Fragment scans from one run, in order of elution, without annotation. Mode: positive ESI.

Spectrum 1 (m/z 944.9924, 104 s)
Very strong (50-100%): [944.9919]
Medium (5-20%): [233.0741 / 247.1108 / 261.1117 / 347.9935 / 634.8450 / 700.2463 / 844.7390 / 867.9683 / 902.0036]

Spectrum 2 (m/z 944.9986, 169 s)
Very strong (50-100%): [944.9937]
Strong (20-50%): [223.0886 / 233.0823 / 242.1702 / 261.1092 / 297.0779 / 326.1777 / 337.1033 / 488.9369 / 549.9679 / 557.8698 / 575.2189 / 631.0679 / 703.7882 / 730.9988 / 740.3751 / 745.1448 / 762.7170 / 776.2579]
Medium (5-20%): [431.0356 / 467.1843 / 656.8982]

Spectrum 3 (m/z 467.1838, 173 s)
Very strong (50-100%): [467.1888]
Medium (5-20%): [97.0296 / 124.9932 / 138.0686 / 212.9346 / 245.0696 / 251.1201 / 258.9761 / 265.1239 / 267.1219 / 285.0763 / 288.1180 / 291.1302 / 295.0177 / 298.8968 / 303.0945 / 323.1286 / 325.1304 / 328.0423 / 347.1335 / 348.1345 / 449.1733]

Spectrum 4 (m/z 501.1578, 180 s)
Very strong (50-100%): [501.1570]
Medium (5-20%): [175.0254 / 182.0525 / 185.0829 / 197.0332 / 223.0930 / 233.0928 / 237.1042 / 241.0639 / 245.0586 / 253.0334 / 267.0267 / 301.0837 / 339.1019 / 347.9399 / 361.0386 / 373.0291 / 378.0400 / 441.2060 / 444.9078 / 484.1394 / 488.9823]

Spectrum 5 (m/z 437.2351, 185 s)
Very strong (50-100%): [437.2314]
Medium (5-20%): [106.0384 / 131.0001 / 137.0536 / 149.0607 / 159.0778 / 194.9270 / 215.0185 / 217.0703 / 221.0640 / 233.0747 / 233.9787 / 237.1163 / 239.1295 / 241.0912 / 241.1326 / 243.0687 / 252.0775 / 257.0141 / 264.8356 / 277.9749 / 304.0612]

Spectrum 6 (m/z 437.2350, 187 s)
Very strong (50-100%): [437.2343]
Medium (5-20%): [107.0484 / 108.0820 / 144.0500 / 151.0455 / 181.0492 / 198.0438 / 199.0214 / 225.0630 / 234.1812 / 241.1472 / 251.1237 / 255.1077 / 257.1069 / 262.9792 / 267.1117 / 317.0014 / 404.9761 / 435.2160]
Weak (0-5%): [274.9246 / 281.1366 / 418.0231]

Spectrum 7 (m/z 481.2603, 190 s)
Very strong (50-100%): [481.2569]
Medium (5-20%): [103.0506 / 113.0555 / 123.0191 / 139.0387 / 183.0493 / 209.0621 / 209.0885 / 226.0704 / 227.0777 / 253.9879 / 255.0612 / 256.0063 / 265.0972 / 272.0995 / 279.0974 / 282.0618 / 329.9948 / 382.2212 / 383.8778 / 404.0186 / 460.8729]

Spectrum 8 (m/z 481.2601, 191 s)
Very strong (50-100%): [481.2618]
Medium (5-20%): [165.0930 / 181.0475 / 194.0163 / 203.0364 / 207.0155 / 215.0284 / 228.0626 / 229.0863 / 233.0808 / 243.0658 / 274.1464 / 286.0484 / 293.1383 / 318.0756 / 375.2149 / 377.0650 / 474.9641]
Weak (0-5%): [137.0575 / 283.1504 / 287.0944 / 291.9659]

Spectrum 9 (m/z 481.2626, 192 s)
Very strong (50-100%): [481.2614]
Medium (5-20%): [153.0932 / 216.9620 / 217.0962 / 222.9458 / 237.1122 / 263.0592 / 264.0359 / 265.1364 / 268.1304 / 275.1281 / 306.1387 / 307.0954 / 319.9575 / 373.0723 / 408.0993]
Weak (0-5%): [108.0596 / 207.0785 / 238.8864 / 268.1733 / 327.1131 / 413.1168]

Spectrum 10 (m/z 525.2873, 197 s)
Very strong (50-100%): [525.2875]
Medium (5-20%): [181.0535 / 198.0978 / 249.0503 / 267.1246 / 267.1581 / 281.1375 / 283.1516 / 326.0663 / 337.1019 / 339.1209 / 399.0511]
Weak (0-5%): [81.0331 / 102.0921 / 164.9163 / 211.1341 / 233.1139 / 251.0781 / 299.0764 / 301.1437 / 309.0111 / 491.1054]

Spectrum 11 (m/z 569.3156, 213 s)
Very strong (50-100%): [569.3137]
Strong (20-50%): [249.1121]
Weak (0-5%): [160.0728 / 166.0587 / 181.0861 / 189.0981 / 233.1466 / 234.1263 / 236.1050 / 249.2761 / 250.1140 / 265.1368 / 267.1538 / 267.1979 / 304.0890 / 307.1460 / 308.1503 / 317.1269 / 323.1434 / 325.1988 / 366.7047 / 567.3209]

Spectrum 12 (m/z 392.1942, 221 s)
Very strong (50-100%): [260.1502]
Medium (5-20%): [105.0344 / 127.0960 / 134.9980 / 144.0246 / 154.9331 / 160.0630 / 165.0532 / 172.0603 / 179.0746 / 181.0499 / 194.0562 / 211.0927 / 215.0350 / 247.0853 / 261.1509 / 273.1160 / 299.0490 / 300.0966 / 301.1137 / 320.1897 / 389.2518]

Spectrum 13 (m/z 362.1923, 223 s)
Very strong (50-100%): [163.0721 / 174.0744 / 181.0501 / 245.0340 / 362.1876]
Strong (20-50%): [133.0939 / 168.0723 / 171.0984 / 173.0471 / 181.0912 / 209.1017 / 215.0211 / 218.0944 / 221.0452 / 223.0249 / 229.1087 / 272.0756 / 297.1003 / 306.9178 / 325.0918 / 359.1806 / 359.6884]

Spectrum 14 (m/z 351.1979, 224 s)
Very strong (50-100%): [160.0423]
Strong (20-50%): [114.0355 / 327.1057]
Medium (5-20%): [121.0993 / 133.0848 / 183.0623 / 191.0840 / 192.0797 / 204.1512 / 205.0185 / 223.0816 / 233.0309 / 233.1293 / 243.0620 / 246.1783 / 259.0082 / 289.9680 / 292.9963 / 308.1349 / 331.1816 / 333.1197 / 349.1796]

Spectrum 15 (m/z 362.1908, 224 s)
Very strong (50-100%): [105.0348 / 163.0748 / 181.0469]
Strong (20-50%): [123.0789 / 133.0849 / 152.0425 / 164.9226 / 182.0499 / 197.0104 / 211.0640 / 215.0522 / 228.9570 / 233.1274 / 240.0747 / 279.1016 / 281.0768 / 333.2437 / 337.1701 / 343.2538 / 349.1679 / 360.1731 / 362.1920]

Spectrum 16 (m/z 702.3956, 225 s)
Very strong (50-100%): [702.4020]
Strong (20-50%): [499.0979]
Medium (5-20%): [181.0483 / 186.1156 / 187.0566 / 218.0409 / 240.1056 / 303.1050 / 416.0611 / 424.9012 / 446.0929 / 454.2457 / 465.1778 / 469.0438 / 485.5112 / 494.0700 / 528.4074 / 543.4898 / 581.1888 / 585.8984 / 616.8001 / 625.1992]

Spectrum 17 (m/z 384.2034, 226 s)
Very strong (50-100%): [384.2062]
Strong (20-50%): [381.1894 / 381.6967]
Medium (5-20%): [89.0593 / 134.9944 / 138.9716 / 149.0663 / 175.1127 / 181.0105 / 181.0437 / 207.0509 / 215.0241 / 231.1649 / 232.0979 / 240.0764 / 240.0991 / 242.1723 / 256.0521 / 263.9772 / 267.0892 / 287.0940 / 382.1945]

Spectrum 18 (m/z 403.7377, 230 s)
Very strong (50-100%): [133.0853 / 177.1110 / 272.1512 / 383.1472]
Strong (20-50%): [89.0578 / 144.0783 / 149.0564 / 181.0468 / 217.0887 / 221.1398 / 283.1702 / 315.0849 / 330.1111 / 332.1142 / 353.0991 / 381.1956 / 384.1617]
Medium (5-20%): [168.0732 / 193.0387 / 270.1390 / 324.0982 / 343.1324]

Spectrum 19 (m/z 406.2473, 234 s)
Very strong (50-100%): [272.1479]
Medium (5-20%): [143.0916 / 153.0513 / 153.0947 / 177.0836 / 184.0618 / 195.0122 / 218.0837 / 225.0912 / 233.0728 / 259.0851 / 273.1542 / 286.0630 / 292.0925 / 294.1227 / 299.1633 / 308.0689 / 320.9456 / 324.0656 / 346.1130 / 351.0094 / 369.9561]

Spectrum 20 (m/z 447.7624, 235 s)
Very strong (50-100%): [89.0616 / 115.0576 / 133.0611 / 137.0554 / 142.9391 / 144.0839 / 177.1161 / 211.0953 / 221.1395 / 239.1542 / 247.0889 / 259.0927 / 283.1714 / 292.0888 / 309.0762 / 359.1461 / 365.0533 / 445.2325 / 446.2050]
Strong (20-50%): [102.0711 / 262.1169 / 425.7104]

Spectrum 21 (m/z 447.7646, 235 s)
Very strong (50-100%): [89.0615 / 133.0844]
Strong (20-50%): [102.0670 / 107.0498 / 177.1091 / 185.0493 / 233.0743 / 259.0847 / 261.1205 / 262.1241 / 267.0570 / 268.0961 / 303.0879 / 378.1259 / 445.1723]
Medium (5-20%): [101.0573 / 200.0359 / 263.1234 / 341.1821 / 403.1975 / 425.2145 / 439.2485]

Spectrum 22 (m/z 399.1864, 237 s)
Very strong (50-100%): [211.0885 / 229.0919 / 247.1021]
Strong (20-50%): [230.0940 / 248.1055 / 249.1014 / 399.1864]
Medium (5-20%): [191.0741 / 193.0732 / 194.0685 / 203.1139 / 209.0468 / 212.0853 / 231.0877 / 245.0702 / 381.1714 / 382.1774 / 383.1730]
Weak (0-5%): [122.0560 / 167.0753 / 209.0751 / 296.0952]

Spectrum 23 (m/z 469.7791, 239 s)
Very strong (50-100%): [133.0840 / 177.1115 / 181.0583 / 261.1114 / 283.1729 / 385.1663]
Strong (20-50%): [142.0925 / 209.0509 / 217.1078 / 246.0985 / 259.0892 / 271.0829 / 275.0006 / 281.1295 / 300.1974 / 318.1289 / 327.9203 / 331.0667 / 348.1708 / 369.1232 / 381.2246 / 396.0575]

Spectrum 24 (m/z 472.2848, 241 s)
Very strong (50-100%): [233.0772 / 261.1111 / 263.1248 / 265.1398]
Strong (20-50%): [262.1084 / 264.1285 / 469.2468]
Medium (5-20%): [133.0827 / 147.0776 / 177.1092 / 202.1145 / 265.1005 / 268.1002 / 273.0628 / 298.1043 / 318.1337 / 319.0257 / 319.0975 / 365.1302 / 367.0193 / 370.0754 / 461.2563]

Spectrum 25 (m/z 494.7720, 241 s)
Very strong (50-100%): [494.7709]
Strong (20-50%): [107.0511 / 285.0703 / 303.0329]
Medium (5-20%): [133.0846 / 142.9388 / 151.0396 / 177.1138 / 181.0493 / 187.1116 / 233.0788 / 234.0824 / 267.0482 / 281.1501 / 283.1646 / 302.9954 / 311.0909 / 388.1092 / 491.2572 / 492.7578 / 493.1740 / 493.2511]

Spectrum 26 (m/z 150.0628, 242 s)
Very strong (50-100%): [105.0333]
Strong (20-50%): [77.0394]
Medium (5-20%): [105.0117 / 105.0695 / 106.0332]
Weak (0-5%): [81.0350 / 104.9117 / 135.1020]

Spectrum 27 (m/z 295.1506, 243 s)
Very strong (50-100%): [215.0204]
Strong (20-50%): [160.9923]
Medium (5-20%): [91.0548 / 101.0605 / 105.0490 / 106.0384 / 107.0515 / 119.0919 / 129.0672 / 133.0655 / 149.0588 / 149.1004 / 179.0024 / 184.0034 / 197.0121 / 199.0476 / 199.1102 / 200.0543 / 202.0148 / 203.0196 / 217.0212 / 233.0356]

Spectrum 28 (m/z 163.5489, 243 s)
Very strong (50-100%): [105.0338]
Medium (5-20%): [77.0392 / 77.0536 / 82.9806 / 100.9888 / 106.0337 / 116.9867 / 117.0382 / 119.0017 / 119.0827 / 131.0000 / 134.9976 / 137.0141 / 155.0214]
Weak (0-5%): [98.9737]

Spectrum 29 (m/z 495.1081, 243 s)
Very strong (50-100%): [215.0215 / 267.0536 / 285.0626]
Strong (20-50%): [179.0020 / 181.0480 / 197.0118 / 249.0421 / 285.0181 / 303.0316]
Medium (5-20%): [107.0498 / 160.9885 / 163.0279 / 182.0519 / 216.0263 / 233.0323 / 268.0553 / 283.1482 / 286.0656 / 305.0243 / 403.0920]
Weak (0-5%): [105.0322 / 281.0641]

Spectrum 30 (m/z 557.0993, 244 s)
Very strong (50-100%): [347.0107 / 365.0202]
Strong (20-50%): [267.0526 / 285.0630]
Medium (5-20%): [149.0577 / 215.0225 / 249.0430 / 348.0137 / 366.0240 / 367.0181]
Weak (0-5%): [133.0857 / 179.0007 / 181.0542 / 233.0799 / 250.0487 / 268.0550 / 286.0669 / 301.0552 / 327.0195 / 336.0240 / 347.1761 / 349.1596]

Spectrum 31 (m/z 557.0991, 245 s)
Very strong (50-100%): [347.0100 / 365.0215]
Strong (20-50%): [267.0519 / 285.0638]
Medium (5-20%): [249.0422 / 286.0675 / 301.0517 / 348.0131 / 366.0236 / 367.0154]
Weak (0-5%): [89.0595 / 149.0622 / 160.9920 / 197.0104 / 204.0806 / 215.0197 / 233.0718 / 250.0460 / 267.1578 / 327.0211 / 349.0117 / 349.1674]

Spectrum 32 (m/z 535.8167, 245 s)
Very strong (50-100%): [133.0880 / 177.1123 / 233.0751 / 323.1473 / 325.1555 / 325.1946]
Strong (20-50%): [89.0588 / 144.0769 / 149.0604 / 166.0881 / 221.1413 / 230.0726 / 267.1183 / 268.1577 / 285.0641 / 291.0343 / 323.1900 / 325.1259 / 327.1114 / 342.1014 / 351.9993 / 414.0511]

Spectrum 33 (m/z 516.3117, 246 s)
Very strong (50-100%): [233.0765 / 305.1367 / 307.1462]
Strong (20-50%): [177.1098 / 230.0648 / 283.0266 / 309.1326 / 309.1688]
Medium (5-20%): [133.0865 / 149.0616 / 181.0502 / 234.0811 / 305.0995 / 306.1365 / 307.0693 / 307.1116 / 307.1900 / 316.0737 / 321.1118 / 365.0186 / 366.0214 / 461.1197]

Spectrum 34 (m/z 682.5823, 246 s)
Very strong (50-100%): [222.0804]
Strong (20-50%): [233.0798 / 339.1265 / 443.1572 / 444.1585 / 471.0357 / 471.5287]
Medium (5-20%): [105.0351 / 150.0707 / 192.0762 / 223.0773 / 237.1667 / 251.0728 / 252.0829 / 269.0848 / 297.1490 / 340.1424 / 409.1774 / 445.1569 / 448.7569 / 473.5276 / 577.1876]

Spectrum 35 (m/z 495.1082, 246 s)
Very strong (50-100%): [215.0219 / 267.0529 / 285.0633]
Strong (20-50%): [197.0108 / 249.0456 / 303.0311]
Medium (5-20%): [151.0368 / 160.9900 / 179.0012 / 216.0263 / 233.0316 / 268.0550 / 285.0201 / 286.0681 / 287.0666 / 304.0313]
Weak (0-5%): [105.0310 / 181.0417 / 198.0135 / 237.0955 / 250.0470 / 279.1393]

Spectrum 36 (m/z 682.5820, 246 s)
Very strong (50-100%): [222.0795]
Strong (20-50%): [105.0368 / 471.0286]
Medium (5-20%): [149.0585 / 191.0777 / 223.0787 / 233.0807 / 251.0773 / 252.0785 / 269.0863 / 295.0990 / 340.1242 / 366.1414 / 437.6581 / 443.1591 / 444.1537 / 471.5272 / 472.9706 / 475.1448 / 479.5387 / 527.0936 / 635.6148]

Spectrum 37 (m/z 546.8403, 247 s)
Very strong (50-100%): [337.1031]
Strong (20-50%): [133.0855 / 233.0774 / 338.1079]
Medium (5-20%): [177.1102 / 335.1035 / 335.1496 / 335.1862 / 337.1831]
Weak (0-5%): [89.0604 / 149.0579 / 181.0513 / 219.1198 / 221.1396 / 265.1574 / 269.0829 / 295.0466 / 339.1083 / 406.0646 / 512.1271 / 544.2971 / 545.2841]

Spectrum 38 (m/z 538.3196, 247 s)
Very strong (50-100%): [133.0856 / 177.1108 / 233.0780 / 327.1132 / 331.0334 / 349.0412]
Strong (20-50%): [149.0588 / 219.1190 / 239.1469 / 251.0749 / 283.1739 / 291.0295 / 325.0756 / 325.1667 / 421.7029 / 535.2872 / 536.2160 / 536.2798]
Medium (5-20%): [269.0587 / 299.1147 / 328.0811 / 437.1450]

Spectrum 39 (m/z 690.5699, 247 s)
Very strong (50-100%): [230.0689]
Medium (5-20%): [105.0358 / 267.0582 / 279.1375 / 297.1513 / 298.1511]
Weak (0-5%): [155.0228 / 233.0931 / 316.1611 / 432.5257 / 471.0273 / 473.0505 / 481.0960 / 483.0150 / 484.1420 / 497.0701 / 537.1627 / 550.0257 / 552.0283 / 585.5613 / 652.1172 / 687.3592]

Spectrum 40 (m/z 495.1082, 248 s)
Very strong (50-100%): [215.0231 / 267.0530 / 285.0634]
Strong (20-50%): [179.0015 / 197.0123 / 303.0300]
Medium (5-20%): [151.0414 / 160.9887 / 216.0230 / 233.0242 / 249.0444 / 268.0601 / 269.0805 / 279.1382 / 283.1559 / 285.0193 / 286.0668 / 287.0859 / 297.1436 / 298.1534 / 304.0633 / 305.0247]

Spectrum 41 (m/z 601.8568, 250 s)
Very strong (50-100%): [133.0865 / 177.1117]
Strong (20-50%): [89.0604 / 221.1377 / 283.1771]
Medium (5-20%): [117.0936 / 131.1089 / 151.0376 / 166.0897 / 188.1037 / 195.1205 / 210.1143 / 233.0740 / 239.1520 / 327.1991 / 365.1387 / 389.0018 / 391.1806 / 393.1578 / 394.2290 / 453.1427 / 599.8682]

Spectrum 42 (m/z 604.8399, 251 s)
Very strong (50-100%): [604.8345]
Strong (20-50%): [133.0876]
Medium (5-20%): [146.0847 / 177.1105 / 181.0563 / 183.0742 / 188.1069 / 221.1362 / 225.0573 / 239.1443 / 243.1459 / 284.1745 / 374.0896 / 390.0260 / 437.9193 / 466.2106 / 502.2528 / 524.9970 / 561.0985 / 585.5275 / 595.3283 / 601.3253]

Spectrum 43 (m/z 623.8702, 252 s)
Very strong (50-100%): [133.0865 / 177.1100 / 221.1373 / 622.0264]
Strong (20-50%): [89.0583 / 144.0769 / 166.0903 / 188.0999]
Medium (5-20%): [165.0796 / 210.1095 / 265.1590 / 283.1731 / 337.0994 / 394.1050 / 413.2360 / 485.2816 / 519.4147 / 532.0948 / 572.8402 / 613.3274 / 621.3868 / 621.9041]

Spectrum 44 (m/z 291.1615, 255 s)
Very strong (50-100%): [193.0920]
Strong (20-50%): [209.0685]
Medium (5-20%): [95.0865 / 159.0691 / 175.0788 / 176.0803 / 177.0765 / 191.0570 / 194.0936 / 195.0897 / 210.0709 / 213.0947 / 232.1140 / 255.1452 / 273.1558 / 274.1577]
Weak (0-5%): [155.0368 / 165.0259 / 192.9815 / 197.0116 / 249.9452 / 257.1540]

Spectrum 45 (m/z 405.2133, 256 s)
Very strong (50-100%): [191.0594 / 209.0679]
Strong (20-50%): [173.0482 / 227.0786]
Medium (5-20%): [83.0548 / 155.0378 / 210.0722 / 215.0183 / 215.0611 / 217.0968 / 218.9796 / 231.1007 / 233.0807 / 236.0970 / 249.1432 / 267.0515 / 269.1006 / 269.1397 / 270.0386 / 281.1097 / 307.1415 / 331.1852]

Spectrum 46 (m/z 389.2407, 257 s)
Very strong (50-100%): [193.0905]
Strong (20-50%): [175.0845 / 191.0598 / 209.0696 / 255.1423 / 273.1514]
Medium (5-20%): [173.0663 / 191.0903 / 194.0909 / 199.0453 / 202.1029 / 207.1006 / 210.0717 / 213.1001 / 215.0246 / 219.0592 / 227.0745 / 231.1045 / 276.1579 / 291.1649 / 293.1115 / 293.1544]

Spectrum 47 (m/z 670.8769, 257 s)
Very strong (50-100%): [181.0484]
Strong (20-50%): [331.1534 / 343.0987]
Medium (5-20%): [133.0837 / 133.1105 / 141.0907 / 181.0829 / 199.1189 / 210.1228 / 233.0768 / 255.1540 / 287.1361 / 311.1711 / 325.0961 / 333.2096 / 439.0851 / 457.1542 / 484.2901 / 539.0329 / 667.8889 / 669.2019 / 670.8728]

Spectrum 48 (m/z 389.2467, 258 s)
Very strong (50-100%): [389.2477]
Medium (5-20%): [150.9738 / 175.0802 / 191.0651 / 193.0929 / 209.0720 / 249.1504]
Weak (0-5%): [111.0671 / 121.0983 / 125.0312 / 125.0645 / 181.0559 / 182.0570 / 189.0660 / 194.0975 / 205.0899 / 215.0289 / 217.0277 / 262.1331 / 265.0234 / 361.2672 / 387.0995]

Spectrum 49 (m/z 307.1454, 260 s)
Very strong (50-100%): [209.0694]
Strong (20-50%): [191.0577]
Medium (5-20%): [95.0218 / 95.0804 / 105.0363 / 116.0561 / 127.0603 / 134.0108 / 147.1244 / 149.0922 / 150.0672 / 173.0477 / 181.0341 / 201.0557 / 205.0979 / 210.0726 / 215.0189 / 224.9335 / 232.1464 / 248.1185 / 250.1040 / 305.1548]

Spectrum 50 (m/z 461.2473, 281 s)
Very strong (50-100%): [233.0777]
Strong (20-50%): [234.0787 / 251.1653]
Medium (5-20%): [147.0814 / 149.0596 / 161.0588 / 181.0887 / 194.9561 / 223.1298 / 233.1534 / 249.0985 / 267.0282 / 269.1337 / 280.9313 / 290.9834 / 296.9815 / 306.8876 / 327.0948 / 342.1487 / 363.0902 / 389.2397 / 405.0059]

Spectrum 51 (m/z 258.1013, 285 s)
Very strong (50-100%): [105.0330]
Strong (20-50%): [163.0761]
Medium (5-20%): [106.0365 / 123.0424 / 161.0240 / 197.0109 / 215.0240]
Weak (0-5%): [95.0179 / 105.0585 / 125.0982 / 132.0815 / 134.9987 / 139.1147 / 143.0849 / 161.9934 / 167.0688 / 175.0846 / 195.0656 / 199.0395 / 233.0699 / 243.0180 / 244.0551]

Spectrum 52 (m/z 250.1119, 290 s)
Very strong (50-100%): [105.0340 / 199.0444 / 239.0745]
Strong (20-50%): [181.0338 / 201.0479 / 221.0660 / 240.0792]
Medium (5-20%): [77.0393 / 97.0124 / 99.0272 / 106.0344 / 135.0480 / 159.0631 / 163.0225 / 163.0748 / 173.0179 / 182.0374 / 200.0439 / 203.0557 / 222.0658 / 223.0591 / 241.0727]

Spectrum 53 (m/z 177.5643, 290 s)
Very strong (50-100%): [105.0327]
Strong (20-50%): [151.0265]
Medium (5-20%): [77.0203 / 77.0343 / 106.0377 / 112.9894 / 119.0532 / 121.0858 / 121.1025 / 125.0443 / 130.9929 / 149.0113 / 173.0458]
Weak (0-5%): [105.0693 / 110.9611 / 116.0114 / 169.0359]

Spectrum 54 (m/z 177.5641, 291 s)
Very strong (50-100%): [105.0334]
Strong (20-50%): [151.0298]
Medium (5-20%): [77.0400 / 95.0470 / 97.0719 / 107.0590 / 112.9908 / 115.0449 / 118.0613 / 119.0459 / 130.9998 / 133.0179 / 136.0455 / 138.0934 / 140.9508 / 149.0109 / 150.9989 / 161.1057 / 167.0195 / 169.0436]
Weak (0-5%): [173.0452]

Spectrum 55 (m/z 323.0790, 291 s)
Very strong (50-100%): [197.0118 / 215.0210]
Strong (20-50%): [179.0033 / 202.0130]
Medium (5-20%): [105.0405 / 131.0186 / 147.9841 / 157.0240 / 160.9870 / 161.0331 / 166.0004 / 167.1394 / 175.0021 / 180.0004 / 183.1140 / 201.0442 / 210.0331 / 217.0240 / 229.0344 / 230.0538 / 233.0228 / 321.1253]

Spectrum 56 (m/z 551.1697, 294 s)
Very strong (50-100%): [215.0206 / 295.0833 / 313.0941 / 331.0606]
Strong (20-50%): [179.0021 / 197.0102 / 313.0493]
Medium (5-20%): [160.9903 / 163.0762 / 209.0678 / 216.0243 / 233.0350 / 237.0417 / 255.0519 / 261.1075 / 277.0733 / 296.0894 / 307.1082 / 314.0963 / 315.0477 / 333.0602 / 399.1119]

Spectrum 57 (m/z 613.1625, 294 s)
Very strong (50-100%): [393.0511]
Strong (20-50%): [375.0412]
Medium (5-20%): [163.0703 / 197.0091 / 261.1025 / 271.0170 / 289.0294 / 295.0841 / 313.0954 / 329.0808 / 376.0463 / 377.1893 / 394.0569]
Weak (0-5%): [105.0325 / 215.0186 / 228.0620 / 253.0025 / 330.0841 / 355.0497 / 375.2159 / 377.0392 / 467.0177]

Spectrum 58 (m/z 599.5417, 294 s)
Very strong (50-100%): [261.1129 / 359.0657 / 360.0697 / 365.1338]
Strong (20-50%): [297.1157 / 361.0588 / 363.1701 / 377.0772 / 378.0753 / 599.5349]
Medium (5-20%): [145.0527 / 179.0031 / 197.0135 / 215.0304 / 295.1135 / 313.0994 / 363.1379 / 363.2065 / 364.1851 / 379.0790 / 395.1111 / 437.0609]

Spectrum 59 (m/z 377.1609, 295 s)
Very strong (50-100%): [258.1009]
Strong (20-50%): [197.0822 / 215.0222 / 295.0846 / 313.0963]
Medium (5-20%): [105.0336 / 160.9905 / 179.0005 / 191.0582 / 197.0103 / 206.0877 / 209.0660 / 255.0528 / 277.0742 / 296.0877]
Weak (0-5%): [136.0633 / 145.0699 / 207.0531 / 233.0312 / 259.1057 / 260.0968 / 289.1313]

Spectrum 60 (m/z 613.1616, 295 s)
Very strong (50-100%): [393.0523]
Strong (20-50%): [375.0396]
Medium (5-20%): [261.1130 / 271.0141 / 295.0837 / 313.0957 / 329.0799 / 394.0525 / 395.0479]
Weak (0-5%): [191.0611 / 215.0315 / 221.0609 / 230.9797 / 289.0251 / 330.0894 / 331.0779 / 335.0625 / 355.0489 / 375.1941 / 376.0445 / 377.1800 / 387.1935]

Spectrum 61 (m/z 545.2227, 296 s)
Very strong (50-100%): [307.1014]
Strong (20-50%): [308.1045]
Medium (5-20%): [163.0764 / 239.0753 / 241.0720 / 258.0979 / 261.1075 / 279.1082 / 280.1135 / 297.1200 / 307.1542 / 309.1010 / 309.1653 / 309.1959]
Weak (0-5%): [197.0111 / 221.0720 / 295.0884 / 299.1161 / 385.1371 / 399.1104 / 417.1192 / 489.2204]

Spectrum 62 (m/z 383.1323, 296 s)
Very strong (50-100%): [215.0212]
Medium (5-20%): [105.0325 / 115.0580 / 160.9919 / 163.0730 / 179.0025 / 197.0090 / 199.0146 / 202.0105 / 216.0274 / 233.0327 / 234.0328 / 253.0142 / 277.0688 / 293.0473 / 295.0800 / 311.0686 / 313.0911]
Weak (0-5%): [193.1176 / 203.1100 / 205.0057 / 239.0730]

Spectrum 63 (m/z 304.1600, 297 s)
Very strong (50-100%): [215.0202 / 247.0836 / 287.1150]
Strong (20-50%): [105.0342 / 160.9883 / 179.0006 / 197.0109 / 199.0441 / 239.0773 / 251.0939 / 263.0817 / 277.0735]
Medium (5-20%): [191.0581 / 209.0652 / 211.0658 / 217.0735 / 229.0751 / 230.0808 / 231.0964 / 253.1078 / 261.1024 / 269.1049]

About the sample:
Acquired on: maXis
Study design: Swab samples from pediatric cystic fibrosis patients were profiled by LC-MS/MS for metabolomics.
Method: maXis LC-MS/MS
Run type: blank
Title: Pediatric CF samples
MassIVE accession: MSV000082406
